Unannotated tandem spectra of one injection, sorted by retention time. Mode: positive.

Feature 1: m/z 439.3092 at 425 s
moz = [183.010, 202.930, 216.095, 229.059, 239.129, 257.142, 269.041, 275.152, 276.156, 287.808, 293.161, 294.166, 303.768, 353.202, 387.050, 415.097, 421.074, 437.187]
relInt = [6, 6, 6, 6, 18, 21, 6, 100, 18, 5, 52, 15, 7, 7, 6, 6, 6, 7]

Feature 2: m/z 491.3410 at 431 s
moz = [146.992, 180.112, 265.145, 266.152, 268.163, 283.157, 284.161, 285.198, 301.168, 302.169, 303.187, 325.244, 365.104, 415.125]
relInt = [2, 2, 12, 5, 3, 49, 5, 3, 100, 16, 8, 2, 3, 2]

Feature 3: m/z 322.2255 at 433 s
moz = [95.087, 109.100, 112.026, 131.002, 149.011, 167.022, 211.203, 223.048, 247.230, 267.162, 279.103, 285.174, 285.239, 286.180, 296.752, 303.185, 304.187, 305.185]
relInt = [3, 7, 3, 16, 28, 26, 4, 6, 3, 19, 3, 27, 4, 3, 3, 100, 7, 5]

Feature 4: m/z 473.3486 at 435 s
moz = [112.027, 130.999, 149.011, 167.023, 217.123, 223.048, 226.129, 267.164, 285.174, 303.182, 304.188, 321.192, 322.225, 322.732, 359.209, 360.207, 377.220, 378.218]
relInt = [29, 12, 21, 20, 35, 57, 12, 12, 37, 100, 12, 35, 26, 17, 64, 23, 31, 16]

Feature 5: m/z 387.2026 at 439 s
moz = [133.966, 163.026, 176.037, 177.046, 203.096, 223.104, 240.138, 253.139, 267.165, 285.174, 286.173, 303.185, 304.186, 305.200, 319.091, 321.189, 339.214, 385.290]
relInt = [6, 8, 6, 6, 8, 7, 6, 7, 19, 26, 7, 100, 15, 8, 6, 26, 12, 9]

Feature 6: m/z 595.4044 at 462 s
moz = [317.179, 318.179, 335.189, 336.194, 337.191, 353.196]
relInt = [61, 12, 100, 16, 3, 3]

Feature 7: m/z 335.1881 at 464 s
moz = [131.000, 140.984, 157.016, 165.004, 174.990, 175.024, 179.014, 185.008, 186.012, 187.011, 189.002, 199.026, 203.028, 297.133, 317.180, 318.187, 333.154, 335.189]
relInt = [13, 15, 7, 8, 8, 9, 10, 15, 7, 8, 18, 8, 9, 8, 100, 14, 11, 80]

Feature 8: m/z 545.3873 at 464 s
moz = [301.198, 317.178, 318.180, 319.188, 335.189, 336.193, 337.193]
relInt = [2, 67, 7, 2, 100, 22, 6]

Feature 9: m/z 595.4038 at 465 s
moz = [317.178, 318.184, 319.189, 335.189, 336.191, 337.188, 353.198, 354.202]
relInt = [63, 22, 3, 100, 25, 3, 7, 3]

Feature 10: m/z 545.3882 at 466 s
moz = [146.023, 162.979, 165.055, 219.069, 225.039, 226.075, 239.995, 317.081, 317.177, 318.182, 319.200, 335.189, 336.197, 337.210, 353.203, 368.171, 408.803, 427.836]
relInt = [3, 2, 2, 3, 2, 3, 3, 2, 55, 15, 3, 100, 12, 2, 3, 2, 2, 2]

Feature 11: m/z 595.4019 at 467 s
moz = [191.074, 301.202, 317.179, 318.182, 335.189, 336.192, 337.187, 337.207, 339.222, 353.202]
relInt = [2, 3, 75, 14, 100, 24, 2, 4, 2, 2]

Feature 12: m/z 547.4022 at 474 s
moz = [293.178, 294.181, 311.189, 312.191, 313.222, 329.200, 330.202, 331.199, 331.233, 352.213]
relInt = [27, 3, 100, 18, 4, 98, 22, 3, 3, 3]

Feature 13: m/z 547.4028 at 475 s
moz = [293.177, 294.179, 301.127, 311.188, 312.194, 313.200, 329.199, 330.205, 331.197, 331.275, 352.210, 528.476]
relInt = [18, 3, 2, 100, 12, 3, 83, 18, 3, 2, 3, 2]

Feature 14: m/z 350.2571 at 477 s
moz = [96.081, 112.028, 149.013, 167.022, 185.013, 189.005, 215.088, 223.052, 231.141, 257.243, 295.195, 311.185, 313.203, 313.273, 314.209, 331.214, 332.216, 333.204]
relInt = [9, 9, 19, 28, 17, 9, 9, 19, 11, 9, 44, 13, 26, 28, 8, 100, 20, 9]

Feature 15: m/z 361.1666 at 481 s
moz = [140.986, 149.012, 155.986, 157.023, 161.012, 166.996, 169.013, 174.984, 177.022, 183.031, 189.008, 192.013, 192.996, 211.028, 213.017, 223.025, 343.195, 344.198]
relInt = [20, 21, 11, 12, 11, 26, 11, 15, 14, 11, 16, 10, 12, 13, 12, 13, 100, 23]

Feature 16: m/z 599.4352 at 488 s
moz = [319.194, 320.194, 337.205, 338.209, 355.215, 356.217]
relInt = [29, 5, 100, 20, 26, 2]

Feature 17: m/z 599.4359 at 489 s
moz = [319.195, 320.195, 337.206, 338.208, 339.210, 355.216, 356.220]
relInt = [26, 3, 100, 17, 3, 22, 5]

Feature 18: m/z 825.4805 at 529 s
moz = [104.107, 146.984, 184.074, 206.057, 209.228, 262.261, 288.979, 289.974, 303.984, 305.981, 306.983, 307.978, 425.004, 649.486, 707.544, 781.014, 823.673, 825.478]
relInt = [8, 6, 10, 8, 3, 4, 5, 2, 7, 100, 21, 12, 3, 2, 4, 3, 3, 22]

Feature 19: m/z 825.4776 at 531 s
moz = [102.091, 184.072, 230.935, 264.268, 265.266, 284.030, 288.972, 303.983, 305.980, 306.978, 307.978, 325.015, 370.950, 520.511, 521.322, 589.070, 648.486, 825.481]
relInt = [2, 7, 2, 3, 3, 3, 3, 4, 100, 25, 5, 3, 2, 3, 3, 3, 7, 25]

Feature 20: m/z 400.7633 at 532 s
moz = [116.971, 124.999, 133.978, 145.008, 164.004, 171.136, 182.020, 184.073, 185.076, 198.002, 234.955, 236.016, 238.076, 241.101, 245.938, 264.269, 290.142, 361.183]
relInt = [10, 9, 14, 7, 8, 8, 9, 100, 11, 9, 8, 7, 9, 7, 7, 7, 7, 8]

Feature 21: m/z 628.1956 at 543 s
moz = [167.053, 223.064, 225.046, 266.999, 281.049, 285.008, 286.009, 299.062, 300.063, 303.022, 341.013, 355.070, 356.072, 357.069, 359.028, 360.026, 371.095, 373.088]
relInt = [10, 41, 39, 22, 12, 39, 11, 47, 12, 31, 13, 100, 27, 22, 29, 15, 20, 12]

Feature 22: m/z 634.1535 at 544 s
moz = [167.056, 223.062, 264.270, 269.992, 274.089, 282.042, 282.274, 284.298, 289.009, 299.068, 301.055, 357.066, 359.065, 365.103, 375.075, 412.774, 533.714, 634.154]
relInt = [8, 8, 21, 9, 12, 8, 12, 8, 10, 12, 24, 16, 10, 10, 11, 9, 8, 100]

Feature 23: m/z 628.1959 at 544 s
moz = [223.063, 224.065, 225.044, 268.979, 281.053, 285.010, 286.005, 299.060, 300.059, 303.017, 304.021, 355.071, 356.073, 357.066, 358.063, 359.026, 373.083, 429.080]
relInt = [49, 23, 33, 14, 13, 33, 13, 50, 16, 23, 14, 100, 50, 14, 9, 23, 10, 12]

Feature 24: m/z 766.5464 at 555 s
moz = [85.100, 120.965, 184.072, 185.075, 186.075, 232.998, 267.877, 330.277, 339.285, 512.221, 603.549, 625.519, 626.517, 627.529, 628.525, 763.613, 764.511, 764.652]
relInt = [9, 10, 100, 7, 13, 8, 7, 10, 18, 13, 8, 52, 26, 11, 10, 8, 12, 8]

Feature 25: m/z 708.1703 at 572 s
moz = [125.000, 184.073, 185.074, 186.078, 223.064, 285.015, 299.066, 300.069, 301.058, 302.063, 356.075, 357.074, 358.067, 359.025, 359.057, 363.020, 431.083, 708.172]
relInt = [7, 100, 12, 4, 6, 3, 4, 4, 10, 5, 7, 10, 4, 3, 7, 5, 4, 30]

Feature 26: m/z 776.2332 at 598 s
moz = [167.053, 223.064, 225.041, 281.051, 285.009, 299.062, 300.061, 303.020, 341.022, 355.069, 356.070, 357.068, 359.030, 360.027, 371.101, 372.101, 373.091, 429.090]
relInt = [11, 34, 16, 13, 17, 51, 16, 7, 9, 100, 30, 20, 44, 13, 23, 10, 11, 16]

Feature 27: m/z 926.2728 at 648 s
moz = [223.066, 225.048, 281.049, 285.009, 299.061, 341.020, 355.072, 356.073, 357.069, 359.028, 360.033, 361.022, 371.101, 372.101, 373.091, 429.081, 430.093, 601.513]
relInt = [10, 9, 12, 22, 29, 10, 100, 15, 17, 29, 14, 11, 35, 15, 24, 15, 15, 8]

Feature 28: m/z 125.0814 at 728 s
moz = [82.047, 83.066, 95.052, 96.066, 96.087, 97.079, 106.063, 107.059, 108.068, 109.078, 110.088, 122.104, 123.069, 123.092, 125.084]
relInt = [16, 29, 12, 21, 16, 21, 21, 43, 29, 15, 14, 15, 14, 100, 36]

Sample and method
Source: Homo sapiens
Instrument: maXis
Sample: material: breast milk; method: positive ESI, C18 RP-UPLC, maXis Impact, 10 uL injection; clinical group: healthy; extract: methanol-water (4:1)
